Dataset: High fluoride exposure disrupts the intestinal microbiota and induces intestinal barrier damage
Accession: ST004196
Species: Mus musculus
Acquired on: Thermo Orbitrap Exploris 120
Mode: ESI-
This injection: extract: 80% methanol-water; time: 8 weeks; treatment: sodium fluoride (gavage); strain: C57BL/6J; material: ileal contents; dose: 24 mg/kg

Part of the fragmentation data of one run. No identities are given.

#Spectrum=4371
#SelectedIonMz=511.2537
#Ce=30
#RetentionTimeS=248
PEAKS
[56.919,1.00]; [128.058,0.02];
[128.072,0.05]; [511.256,0.86]

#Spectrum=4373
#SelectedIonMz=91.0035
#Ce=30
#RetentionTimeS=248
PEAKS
[44.998,1.00]

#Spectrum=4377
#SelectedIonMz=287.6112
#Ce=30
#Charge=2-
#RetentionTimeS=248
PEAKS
[79.957,0.01]; [80.965,0.01];
[96.960,0.10]; [287.611,1.00];
[478.262,0.09]; [479.266,0.02];
[494.258,0.01]

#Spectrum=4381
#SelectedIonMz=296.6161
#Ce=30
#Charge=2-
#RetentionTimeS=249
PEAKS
[96.960,0.09]; [98.956,0.04];
[298.117,1.00]; [298.616,0.23];
[496.273,0.05]; [497.277,0.03];
[498.274,0.10]

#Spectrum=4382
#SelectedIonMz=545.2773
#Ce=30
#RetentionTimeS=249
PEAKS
[96.960,0.03]; [297.118,0.06];
[465.304,0.01]; [496.273,0.02];
[514.283,0.03]; [515.283,0.01];
[545.277,1.00]

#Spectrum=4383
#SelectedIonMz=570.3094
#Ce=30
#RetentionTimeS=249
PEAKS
[124.007,0.08]; [570.309,1.00]

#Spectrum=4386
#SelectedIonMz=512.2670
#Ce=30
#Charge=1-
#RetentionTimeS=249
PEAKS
[56.920,0.04]; [512.267,1.00]

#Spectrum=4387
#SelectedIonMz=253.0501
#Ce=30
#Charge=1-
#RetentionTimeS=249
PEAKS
[252.980,0.01]; [252.995,0.01];
[253.050,1.00]; [253.105,0.01];
[253.119,0.01]

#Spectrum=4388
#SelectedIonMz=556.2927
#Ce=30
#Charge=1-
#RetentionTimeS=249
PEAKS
[496.271,0.01]; [556.292,1.00]

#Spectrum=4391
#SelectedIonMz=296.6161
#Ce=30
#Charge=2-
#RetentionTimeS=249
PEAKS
[96.960,0.08]; [98.956,0.04];
[298.117,1.00]; [298.616,0.23];
[496.271,0.04]; [497.273,0.02];
[498.273,0.10]

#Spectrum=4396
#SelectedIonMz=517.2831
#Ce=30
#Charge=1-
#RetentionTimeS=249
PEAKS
[516.285,0.25]; [517.081,0.01];
[517.122,0.01]; [517.284,1.00];
[517.490,0.01]

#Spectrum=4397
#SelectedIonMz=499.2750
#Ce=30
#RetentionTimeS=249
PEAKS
[498.288,0.16]; [499.096,0.01];
[499.290,1.00]; [499.445,0.01];
[499.482,0.01]

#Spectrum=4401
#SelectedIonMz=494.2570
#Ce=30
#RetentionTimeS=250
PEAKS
[54.918,0.04]; [464.300,0.01];
[494.255,1.00]

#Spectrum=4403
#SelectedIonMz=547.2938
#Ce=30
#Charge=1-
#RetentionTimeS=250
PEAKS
[60.811,0.04]; [547.292,1.00]

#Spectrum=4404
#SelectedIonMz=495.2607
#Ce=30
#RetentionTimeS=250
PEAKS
[54.918,0.01]; [55.026,0.01];
[55.030,0.04]; [465.305,0.01];
[495.259,1.00]

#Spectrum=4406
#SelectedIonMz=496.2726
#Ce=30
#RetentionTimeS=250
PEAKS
[495.262,0.01]; [496.081,0.01];
[496.119,0.01]; [496.272,1.00];
[496.420,0.01]; [496.463,0.01]

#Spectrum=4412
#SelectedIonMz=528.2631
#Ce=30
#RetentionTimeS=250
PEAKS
[58.697,0.04]; [528.261,1.00]

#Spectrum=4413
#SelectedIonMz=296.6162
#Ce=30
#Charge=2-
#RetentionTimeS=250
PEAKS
[96.960,0.33]; [296.616,0.66];
[298.117,1.00]; [298.614,0.05];
[496.273,0.10]; [497.276,0.28];
[498.274,0.06]

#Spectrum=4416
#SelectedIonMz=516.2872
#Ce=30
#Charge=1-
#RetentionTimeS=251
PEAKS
[515.286,0.37]; [516.082,0.01];
[516.122,0.01]; [516.284,1.00];
[516.488,0.01]

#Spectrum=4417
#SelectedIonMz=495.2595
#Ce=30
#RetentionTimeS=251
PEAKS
[54.918,0.01]; [55.030,0.04];
[495.260,1.00]

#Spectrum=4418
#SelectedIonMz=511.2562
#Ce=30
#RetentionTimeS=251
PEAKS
[56.919,0.76]; [128.058,0.02];
[128.072,0.05]; [234.195,0.01];
[234.228,0.01]; [511.256,1.00]

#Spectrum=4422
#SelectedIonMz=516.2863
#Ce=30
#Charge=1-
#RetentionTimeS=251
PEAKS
[57.477,0.35]; [57.589,1.00];
[57.699,0.02]; [82.735,0.02];
[104.715,0.02]; [129.565,0.03];
[129.577,0.05]; [227.305,0.04];
[253.451,0.02]; [502.224,0.02]

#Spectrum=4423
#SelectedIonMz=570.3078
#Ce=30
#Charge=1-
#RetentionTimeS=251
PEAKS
[124.007,0.08]; [570.308,1.00]

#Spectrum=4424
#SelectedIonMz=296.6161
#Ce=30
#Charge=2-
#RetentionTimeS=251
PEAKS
[96.960,0.32]; [296.616,0.59];
[298.117,1.00]; [298.617,0.04];
[496.274,0.10]; [497.276,0.28];
[498.274,0.10]

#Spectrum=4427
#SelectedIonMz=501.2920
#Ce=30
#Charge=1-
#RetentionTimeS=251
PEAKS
[500.290,0.30]; [501.096,0.01];
[501.290,1.00]; [501.484,0.01]

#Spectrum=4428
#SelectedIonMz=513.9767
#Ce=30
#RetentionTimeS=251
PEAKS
[57.144,1.00]

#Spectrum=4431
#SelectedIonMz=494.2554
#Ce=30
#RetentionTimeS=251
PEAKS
[54.915,0.01]; [54.918,0.04];
[494.256,1.00]

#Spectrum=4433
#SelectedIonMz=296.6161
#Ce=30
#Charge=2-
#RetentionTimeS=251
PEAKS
[96.960,0.33]; [296.616,0.60];
[298.117,1.00]; [496.273,0.11];
[497.275,0.27]; [498.274,0.09]

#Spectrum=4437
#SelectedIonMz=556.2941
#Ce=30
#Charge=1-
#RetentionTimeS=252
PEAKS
[496.274,0.01]; [556.293,1.00]

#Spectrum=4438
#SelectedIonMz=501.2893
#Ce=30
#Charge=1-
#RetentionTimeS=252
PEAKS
[500.290,0.33]; [501.095,0.01];
[501.289,1.00]; [501.484,0.01]

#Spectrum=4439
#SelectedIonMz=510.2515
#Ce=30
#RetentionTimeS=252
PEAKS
[56.696,0.04]; [510.251,1.00]

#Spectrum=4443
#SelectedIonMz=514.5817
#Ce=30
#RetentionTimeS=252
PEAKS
[514.080,0.01]; [514.282,1.00];
[514.443,0.01]; [514.483,0.01]

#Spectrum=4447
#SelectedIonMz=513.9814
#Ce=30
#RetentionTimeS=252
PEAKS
[513.273,0.01]; [514.081,0.01];
[514.282,1.00]; [514.443,0.01]

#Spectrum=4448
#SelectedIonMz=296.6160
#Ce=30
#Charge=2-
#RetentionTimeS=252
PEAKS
[96.960,0.33]; [296.616,0.55];
[298.117,1.00]; [496.275,0.09];
[497.276,0.25]; [498.276,0.09]

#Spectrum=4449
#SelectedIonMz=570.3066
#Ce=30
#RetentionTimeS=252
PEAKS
[124.007,0.07]; [407.281,0.01];
[408.284,0.01]; [570.309,1.00]

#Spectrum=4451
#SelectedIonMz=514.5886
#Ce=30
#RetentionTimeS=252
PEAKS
[514.080,0.01]; [514.282,1.00];
[514.443,0.01]; [514.483,0.01]

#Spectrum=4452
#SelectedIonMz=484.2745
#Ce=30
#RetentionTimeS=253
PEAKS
[96.960,0.01]; [484.273,1.00]

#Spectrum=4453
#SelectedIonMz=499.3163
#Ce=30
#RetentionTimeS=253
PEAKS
[498.288,0.20]; [499.097,0.01];
[499.290,1.00]; [499.482,0.01]

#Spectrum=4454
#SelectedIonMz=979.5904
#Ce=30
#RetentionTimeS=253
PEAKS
[514.282,1.00]; [515.286,0.06]

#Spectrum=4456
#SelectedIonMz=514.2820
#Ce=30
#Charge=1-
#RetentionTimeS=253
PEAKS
[514.080,0.01]; [514.282,1.00];
[514.443,0.01]; [514.483,0.01]

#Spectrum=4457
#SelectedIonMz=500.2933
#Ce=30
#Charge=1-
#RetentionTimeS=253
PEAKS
[55.589,0.03]; [500.289,1.00]

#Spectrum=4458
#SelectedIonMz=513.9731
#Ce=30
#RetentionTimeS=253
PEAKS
[513.272,0.01]; [514.081,0.01];
[514.282,1.00]; [514.443,0.01]

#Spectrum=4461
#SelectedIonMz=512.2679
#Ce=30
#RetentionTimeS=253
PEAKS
[56.920,0.04]; [512.267,1.00]

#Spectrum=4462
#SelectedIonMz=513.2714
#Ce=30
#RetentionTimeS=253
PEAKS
[56.920,0.04]; [57.031,0.04];
[235.276,0.01]; [513.271,1.00]

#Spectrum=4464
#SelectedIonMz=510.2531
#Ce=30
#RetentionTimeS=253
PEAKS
[56.696,0.04]; [510.251,1.00]

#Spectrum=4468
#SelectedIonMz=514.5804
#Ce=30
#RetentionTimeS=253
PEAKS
[514.080,0.01]; [514.282,1.00];
[514.443,0.01]; [514.483,0.01]

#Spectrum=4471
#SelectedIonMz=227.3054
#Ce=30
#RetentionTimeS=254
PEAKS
[79.957,0.86]; [80.965,0.48];
[98.076,0.23]; [104.065,0.22];
[131.147,0.24]; [181.071,0.59];
[188.032,1.00]

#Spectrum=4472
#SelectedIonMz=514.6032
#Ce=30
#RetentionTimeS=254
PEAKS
[514.081,0.01]; [514.282,1.00];
[514.443,0.01]; [514.483,0.01]

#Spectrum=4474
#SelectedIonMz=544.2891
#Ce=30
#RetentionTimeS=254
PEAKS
[96.960,0.12]; [297.119,0.53];
[332.158,0.11]; [464.301,1.00]

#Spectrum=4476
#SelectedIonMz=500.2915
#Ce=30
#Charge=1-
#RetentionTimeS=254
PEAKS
[499.291,0.39]; [500.095,0.01];
[500.289,1.00]; [500.484,0.01]

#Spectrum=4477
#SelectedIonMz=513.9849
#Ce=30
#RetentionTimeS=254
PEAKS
[513.274,0.01]; [514.080,0.01];
[514.282,1.00]; [514.443,0.01];
[514.484,0.01]

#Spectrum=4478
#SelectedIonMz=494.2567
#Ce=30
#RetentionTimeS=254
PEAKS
[54.915,0.01]; [54.918,0.04];
[494.256,1.00]

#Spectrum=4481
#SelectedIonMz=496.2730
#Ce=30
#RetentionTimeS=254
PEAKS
[496.081,0.01]; [496.119,0.01];
[496.272,1.00]; [496.420,0.01];
[496.463,0.01]

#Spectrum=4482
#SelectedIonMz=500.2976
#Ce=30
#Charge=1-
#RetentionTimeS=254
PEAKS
[55.589,1.00]

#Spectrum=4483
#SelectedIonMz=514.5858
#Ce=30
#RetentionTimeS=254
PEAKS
[514.080,0.01]; [514.282,1.00];
[514.443,0.01]; [514.483,0.01]

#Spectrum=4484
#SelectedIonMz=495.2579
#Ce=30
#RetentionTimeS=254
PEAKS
[54.918,0.01]; [55.030,0.04];
[124.072,0.01]; [495.260,1.00]

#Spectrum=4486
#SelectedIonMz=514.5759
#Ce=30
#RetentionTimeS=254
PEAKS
[514.080,0.01]; [514.282,1.00];
[514.442,0.01]; [514.482,0.01]

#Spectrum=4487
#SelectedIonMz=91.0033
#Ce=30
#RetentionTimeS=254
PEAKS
[44.998,1.00]

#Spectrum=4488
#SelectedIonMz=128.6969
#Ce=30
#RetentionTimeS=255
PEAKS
[50.997,0.41]; [85.030,1.00]

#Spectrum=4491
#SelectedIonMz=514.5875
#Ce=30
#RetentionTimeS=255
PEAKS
[514.080,0.01]; [514.282,1.00];
[514.443,0.01]; [514.483,0.01]
